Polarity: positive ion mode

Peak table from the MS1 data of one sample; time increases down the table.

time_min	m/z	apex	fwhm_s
11.25	228.123	5.0e4	70
11.25	301.053	4.7e4	9
11.25	195.977	4.5e4	9
11.25	160.097	4.2e4	13
11.27	366.096	1.9e5	15
11.27	766.697	1.8e5	33
11.27	231.097	1.6e5	6
11.27	258.110	1.5e5	9
11.27	767.006	9.8e4	31
11.27	134.038	8.7e4	18
11.27	296.097	7.4e4	15
11.27	538.084	6.0e4	12
11.27	247.093	6.0e4	21
11.27	768.236	5.6e4	10
11.27	185.092	5.5e4	37
11.27	745.992	5.2e4	25
11.27	349.064	5.2e4	6
11.27	142.086	4.0e4	19
11.30	766.929	1.8e5	25
11.30	766.774	1.4e5	7
11.30	620.322	1.0e5	13
11.30	70.029	8.3e4	6
11.30	829.089	5.0e4	12
11.32	364.065	2.8e5	16
11.32	321.057	9.8e4	15
11.32	319.113	8.0e4	21
11.32	87.055	6.4e4	22
11.32	190.050	5.1e4	46
11.32	381.082	5.0e4	12
11.35	222.108	2.5e5	18
11.35	382.078	2.2e5	21
11.35	831.008	1.2e5	24
11.35	803.991	1.1e5	16
11.35	882.057	1.0e5	12
11.35	905.734	9.2e4	25
11.35	343.039	8.7e4	18
11.35	708.077	6.8e4	25
11.35	727.997	6.0e4	18
11.35	213.094	4.3e4	40
11.35	512.122	4.1e4	13
